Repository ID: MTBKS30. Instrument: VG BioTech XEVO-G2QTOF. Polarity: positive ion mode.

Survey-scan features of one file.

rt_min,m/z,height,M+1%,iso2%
9.96,156.993,1.5e2,-,-
9.96,141.980,1.4e2,-,-
9.96,182.961,1.4e2,-,-
9.96,165.982,1.2e2,-,-
9.96,186.981,3.7e2,-,-
9.96,381.078,2.2e2,-,-
9.96,142.118,1.4e2,-,-
9.96,151.031,1.3e2,-,-
9.97,255.236,1.7e2,-,-
9.97,147.930,1.2e2,-,-
9.97,141.985,1.8e2,-,-
9.97,99.512,1.1e2,-,-
9.98,94.044,1.5e2,-,-
9.98,142.126,1.2e2,-,-
9.98,279.231,2.8e2,-,-
9.98,158.964,1.6e2,-,-
9.99,153.126,1.6e2,-,-
10.00,297.246,1.4e2,-,-
10.00,143.955,1.2e2,-,-
10.00,156.994,1.2e2,-,-
10.00,224.162,2.5e2,-,-
10.00,147.934,1.2e2,-,-
10.00,115.964,1.1e2,-,-
10.00,131.533,3.3e2,-,-
10.00,91.505,2.7e2,-,-
10.00,128.106,1.5e2,-,-
10.01,381.073,1.4e2,-,-
10.01,140.991,1.4e2,-,-
10.01,165.983,1.2e2,-,-
10.01,176.090,1.7e2,-,-
10.01,188.958,1.4e2,-,-
10.01,281.246,1.4e2,-,-
10.01,160.983,1.2e2,-,-
10.02,143.959,1.1e2,-,-
10.02,90.502,3.0e2,-,-
10.02,91.503,2.9e2,-,-
10.02,255.232,2.8e2,-,-
10.02,110.021,2.7e2,-,-
10.03,141.982,2.2e2,-,-
10.03,101.069,1.7e2,-,-
10.03,158.964,1.2e2,-,-
10.03,297.250,1.1e2,-,-
10.03,148.063,1.8e2,-,-
10.06,224.166,2.6e2,-,-
10.06,99.513,1.6e2,-,-
10.06,102.034,1.3e2,-,-
10.06,101.073,1.6e2,-,-
10.06,151.032,1.3e2,-,-
10.06,297.085,1.5e2,-,-
10.06,186.989,1.3e2,-,-
10.06,205.086,1.2e2,-,-
10.06,255.237,1.1e2,-,-
10.07,283.260,2.4e2,31,-
10.07,381.087,1.2e2,-,-
10.07,176.092,2.1e2,-,-
10.08,279.227,1.4e2,-,-
10.08,186.979,3.1e2,-,-
10.08,94.045,2.0e2,-,-
10.08,522.356,1.3e2,-,-
10.09,90.509,3.5e2,-,-
10.09,317.118,1.9e2,-,-
10.09,151.036,1.7e2,-,-
10.09,148.058,1.6e2,-,-
10.09,522.345,1.6e2,-,-
10.09,102.130,1.2e2,-,-
10.09,355.098,1.1e2,-,-
10.09,449.117,1.5e2,-,-
10.11,158.960,1.5e2,-,-
10.11,255.232,1.8e2,-,-
10.11,188.959,1.4e2,-,-
10.11,160.095,1.6e2,-,-
10.11,148.061,1.6e2,-,-
10.12,112.518,3.4e2,-,-
10.12,85.076,1.5e2,-,-
10.12,284.269,1.2e2,-,-
10.12,109.521,1.1e2,-,-
10.12,176.092,1.6e2,-,-
10.12,190.956,1.3e2,-,-
10.13,279.157,2.0e2,-,-
10.13,224.164,2.7e2,-,-
10.13,267.268,1.4e2,-,-
10.13,156.993,1.3e2,-,-
10.13,128.110,1.3e2,-,-
10.13,158.988,1.2e2,-,-
10.13,143.959,1.1e2,-,-
10.13,195.994,1.3e2,-,-
10.14,156.990,2.2e2,-,-
10.14,283.263,3.4e2,-,-
10.15,178.987,1.1e2,-,-
10.15,130.049,2.3e2,-,-
10.16,223.991,2.8e2,-,-
10.16,90.496,1.3e2,-,-
10.16,101.072,1.2e2,-,-
10.16,182.961,2.0e2,-,-
10.17,101.067,1.2e2,-,-
10.17,329.246,1.1e2,-,-
10.17,140.994,2.1e2,-,-
10.17,151.037,1.4e2,-,-
10.17,147.928,1.1e2,-,-
10.18,91.502,1.7e2,-,-
10.18,171.148,1.8e2,-,-
10.18,381.082,1.6e2,-,-
10.18,156.984,1.5e2,-,-
10.18,149.929,1.4e2,-,-
10.18,113.105,1.1e2,-,-
10.19,110.019,1.6e2,-,-
10.19,128.107,1.5e2,-,-
10.19,255.229,1.4e2,-,-
10.19,279.233,1.7e2,-,-
10.19,335.198,1.1e2,-,-
10.20,223.990,2.5e2,-,-
10.20,94.042,1.8e2,-,-
10.20,182.965,1.3e2,-,-
10.20,297.241,1.7e2,-,-
10.20,140.990,1.4e2,-,-
10.20,137.965,1.2e2,-,-
10.23,102.034,1.4e2,-,-
10.23,114.017,1.2e2,-,-
10.23,160.026,1.2e2,-,-
10.23,131.532,2.5e2,-,-
10.23,190.958,1.4e2,-,-
10.24,149.930,1.3e2,-,-
10.24,195.995,1.2e2,-,-
10.24,449.104,1.8e2,-,-
10.24,104.107,1.2e2,-,-
10.25,165.982,1.2e2,-,-
10.25,158.983,1.1e2,-,-
10.25,160.984,1.2e2,-,-
10.25,176.090,2.0e2,-,-
10.25,174.957,1.2e2,-,-
10.25,196.000,1.2e2,-,-
10.27,131.534,2.3e2,-,-
10.27,284.913,2.0e2,-,-
10.27,185.983,1.3e2,-,-
10.27,94.046,3.2e2,-,-
10.27,156.990,2.0e2,-,-
10.27,109.519,1.4e2,-,-
10.27,85.077,1.2e2,-,-
10.27,158.962,1.4e2,-,-
10.27,251.135,1.3e2,-,-
10.27,182.965,1.2e2,-,-
10.27,131.539,1.1e2,-,-
10.28,148.060,2.3e2,-,-
10.28,449.097,1.2e2,-,-
10.28,171.146,1.2e2,-,-
10.28,101.070,1.8e2,-,-
10.29,147.928,2.0e2,-,-
10.29,94.044,1.5e2,-,-
10.29,355.099,1.2e2,-,-
10.29,128.109,2.0e2,-,-
10.31,449.107,2.0e2,-,-
10.31,160.100,2.1e2,-,-
10.31,141.980,1.7e2,-,-
10.32,112.517,3.3e2,-,-
10.32,140.996,2.4e2,-,-
10.32,149.929,2.0e2,-,-
10.33,355.100,1.8e2,-,-
10.33,284.907,1.5e2,-,-
10.33,138.054,1.4e2,-,-
10.33,224.162,2.3e2,-,-
10.33,94.048,1.2e2,-,-
10.34,160.097,3.1e2,-,-
10.34,140.993,2.7e2,-,-
10.34,143.958,1.4e2,-,-
10.34,195.993,1.4e2,-,-
10.34,281.243,1.3e2,-,-
10.35,281.251,1.6e2,-,-
10.35,101.068,1.4e2,-,-
10.35,158.963,1.1e2,-,-
10.35,223.986,3.1e2,-,-
10.35,156.990,2.3e2,-,-
10.35,449.103,1.4e2,-,-
10.35,142.124,2.7e2,-,-
10.36,381.078,1.7e2,-,-
10.36,128.106,1.6e2,-,-
10.37,284.263,2.0e2,-,-
10.37,142.083,1.1e2,-,-
10.37,90.504,3.3e2,-,-
10.37,131.530,1.9e2,-,-
10.38,224.165,3.2e2,-,-
10.38,286.907,1.1e2,-,-
10.38,113.098,1.2e2,-,-
10.41,143.958,1.5e2,-,-
10.41,160.096,1.4e2,-,-
10.41,228.232,1.3e2,-,-
10.41,148.061,2.2e2,-,-
10.41,174.955,1.2e2,-,-
10.41,149.022,1.5e2,-,-
10.41,195.989,1.2e2,-,-
10.42,147.930,2.0e2,-,-
10.42,284.269,1.7e2,-,-
10.43,163.041,3.2e2,-,-
10.43,140.995,2.6e2,-,-
10.43,284.912,1.5e2,-,-
10.43,102.034,1.3e2,-,-
10.44,223.991,3.2e2,-,-
10.44,149.932,1.3e2,-,-
10.44,173.131,4.0e2,17,-
10.44,297.246,1.3e2,-,-
10.44,109.522,1.1e2,-,-
10.45,267.266,2.2e2,-,-
10.45,255.207,1.8e2,-,-
10.46,284.907,2.3e2,-,-
10.46,131.533,2.9e2,-,-
10.46,132.532,1.5e2,-,-
10.46,355.101,1.2e2,-,-
10.47,91.505,3.2e2,-,-
10.47,110.020,2.7e2,-,-
10.47,279.231,1.6e2,-,-
10.47,171.148,1.5e2,-,-
10.47,158.965,1.2e2,-,-
10.47,195.995,1.8e2,-,-
10.47,449.109,1.8e2,-,-
10.47,267.272,2.0e2,-,-
10.47,149.928,1.3e2,-,-
10.48,301.219,1.8e2,-,-
10.48,101.070,1.7e2,-,-
10.49,255.232,1.8e2,-,-
10.49,156.991,1.5e2,-,-
10.49,153.131,1.5e2,-,-
10.49,148.060,2.7e2,-,-
10.49,99.512,1.3e2,-,-
10.50,158.990,1.2e2,-,-
10.50,141.986,1.6e2,-,-
10.50,127.040,1.1e2,-,-
10.51,281.247,2.4e2,-,-
10.51,131.530,2.1e2,-,-
10.51,188.960,1.7e2,-,-
10.51,190.957,1.5e2,-,-
10.51,284.921,1.4e2,-,-
10.52,223.988,3.7e2,-,-
10.52,449.102,2.1e2,-,-
10.52,110.018,2.0e2,-,-
10.52,353.085,1.2e2,-,-
10.52,149.026,1.1e2,-,-
10.54,171.147,2.0e2,-,-
10.54,449.112,1.5e2,-,-
10.54,141.982,2.7e2,-,-
10.55,132.531,1.5e2,-,-
10.55,299.202,1.2e2,-,-
10.55,140.991,1.1e2,-,-
10.55,149.932,1.7e2,-,-
10.55,255.226,1.2e2,-,-
10.58,182.961,3.2e2,-,-
10.58,148.058,1.6e2,-,-
10.58,267.267,2.6e2,-,-
10.59,156.987,1.9e2,-,-
10.59,281.245,1.4e2,-,-
10.59,111.116,1.4e2,-,-
10.59,178.992,1.3e2,-,-
10.59,284.903,1.1e2,-,-
10.59,149.027,1.2e2,-,-
10.59,149.022,1.6e2,-,-
10.59,176.952,1.1e2,-,-
10.60,101.072,1.7e2,-,-
10.60,188.956,2.1e2,-,-
10.60,156.993,2.0e2,-,-
10.60,265.252,1.6e2,-,-
10.60,224.167,1.2e2,-,-
10.61,223.991,2.4e2,-,-
10.61,147.930,1.5e2,-,-
10.61,140.993,1.8e2,-,-
10.61,256.911,1.1e2,-,-
10.62,254.154,1.3e2,-,-
10.62,101.071,1.2e2,-,-
10.62,128.107,1.1e2,-,-
10.62,91.502,3.0e2,-,-
10.62,90.509,2.2e2,-,-
10.62,171.148,1.5e2,-,-
10.63,113.016,3.0e2,-,-
10.63,101.069,1.8e2,-,-
10.63,141.000,1.4e2,-,-
10.63,279.230,1.3e2,-,-
10.64,182.957,1.5e2,-,-
10.64,190.954,1.9e2,-,-
10.65,286.911,1.5e2,-,-
10.65,223.988,3.5e2,-,-
10.65,99.510,1.6e2,-,-
10.65,160.980,1.2e2,-,-
10.66,255.231,2.6e2,-,-
10.66,267.263,2.4e2,-,-
10.66,160.096,1.4e2,-,-
10.66,85.077,1.3e2,-,-
10.67,131.534,2.6e2,-,-
10.67,185.989,1.3e2,-,-
10.67,284.915,3.9e2,-,-
10.67,224.167,3.6e2,-,-
10.67,149.930,1.4e2,-,-
10.67,141.957,1.3e2,-,-
10.68,113.018,2.4e2,-,-
10.68,186.984,2.9e2,-,-
10.68,132.531,1.4e2,-,-
10.68,91.506,1.3e2,-,-
10.69,147.930,2.3e2,-,-
10.69,141.986,1.3e2,-,-
10.69,284.270,1.3e2,-,-
10.69,130.050,1.5e2,-,-
10.69,128.105,1.2e2,-,-
10.69,171.147,1.9e2,-,-
10.69,286.900,1.7e2,-,-
10.70,267.270,3.1e2,-,-
10.70,114.016,2.0e2,-,-
10.70,140.994,2.3e2,-,-
10.70,227.201,1.3e2,-,-
10.71,158.987,1.4e2,-,-
10.71,156.989,2.5e2,-,-
10.71,190.960,1.6e2,-,-
10.71,158.962,1.2e2,-,-
10.71,143.957,1.2e2,-,-
10.71,110.020,3.0e2,-,-
10.71,223.989,2.6e2,-,-
10.71,182.965,1.4e2,-,-
10.71,297.241,1.3e2,-,-
10.71,149.934,1.1e2,-,-
10.72,158.118,1.1e2,-,-
10.73,160.982,1.3e2,-,-
10.73,279.232,1.2e2,-,-
10.73,148.061,1.7e2,-,-
10.75,174.958,1.3e2,-,-
10.75,286.908,1.2e2,-,-
10.76,141.982,3.4e2,-,-
10.76,132.527,1.2e2,-,-
10.76,284.909,2.6e2,-,-
10.76,128.106,1.9e2,-,-
10.76,163.035,1.7e2,-,-
10.77,112.518,3.9e2,-,-
10.77,109.520,1.3e2,-,-
10.77,449.110,1.1e2,-,-
10.77,354.410,1.3e2,-,-
10.77,223.985,1.9e2,-,-
10.77,141.988,1.4e2,-,-
10.78,149.021,1.3e2,-,-
10.78,130.047,1.2e2,-,-
10.78,101.059,1.1e2,-,-
10.78,85.076,1.6e2,-,-
10.79,91.504,1.7e2,-,-
10.79,140.997,1.5e2,-,-
10.79,445.294,1.2e2,-,-
10.80,255.228,2.7e2,-,-
10.80,149.025,1.9e2,-,-
10.80,227.200,1.3e2,-,-
10.80,336.331,1.2e2,-,-
10.80,165.983,1.1e2,-,-
10.81,265.258,1.9e2,-,-
10.81,279.231,1.6e2,-,-
10.82,281.262,1.7e2,-,-
10.82,281.244,3.6e2,-,-
10.82,503.342,1.3e2,-,-
10.83,377.330,1.8e2,-,-
10.84,297.244,2.0e2,-,-
10.85,153.135,1.8e2,-,-
10.85,285.274,1.6e2,-,-
10.85,614.492,1.6e2,-,-
10.86,449.100,1.3e2,-,-
10.86,239.238,1.1e2,-,-
10.86,199.168,1.1e2,-,-
10.87,301.209,1.1e2,-,-
10.88,223.988,3.5e2,-,-
10.88,163.036,2.3e2,-,-
10.88,298.252,1.6e2,-,-
10.88,173.132,1.4e2,-,-
10.88,284.906,1.3e2,-,-
10.88,381.082,3.4e2,-,-
10.88,227.202,3.0e2,-,-
10.88,509.409,1.8e2,-,-
10.88,153.138,1.7e2,-,-
10.88,182.963,1.4e2,-,-
10.88,466.418,1.3e2,-,-
10.88,636.421,1.2e2,-,-
10.88,702.541,1.2e2,-,-
10.88,715.199,1.1e2,-,-
10.88,202.178,1.1e2,-,-
10.89,227.193,2.0e2,-,-
10.89,422.387,1.7e2,-,-
10.89,299.254,1.6e2,-,-
10.89,679.452,1.6e2,-,-
10.89,154.128,1.1e2,-,-
10.92,265.253,3.6e2,-,-
10.92,591.388,3.6e2,-,-
10.92,268.086,2.3e2,-,-
10.92,235.203,2.2e2,-,-
10.92,482.402,2.1e2,-,-
10.92,136.025,2.0e2,-,-
10.92,321.223,1.7e2,-,-
10.92,614.479,1.5e2,-,-
10.92,109.100,1.4e2,-,-
10.92,158.154,1.4e2,-,-
10.93,411.216,3.5e2,-,-
10.93,352.327,3.3e2,-,-
10.93,465.373,3.2e2,-,-
10.93,282.248,2.6e2,-,-
10.93,333.304,2.2e2,-,-
10.93,679.436,2.1e2,-,-
10.93,526.445,1.9e2,-,-
10.93,189.128,1.5e2,-,-
10.94,383.258,3.7e2,-,-
10.94,570.454,3.3e2,-,-
10.94,438.379,3.3e2,-,-
10.94,635.420,2.9e2,-,-
10.94,225.170,2.7e2,-,-
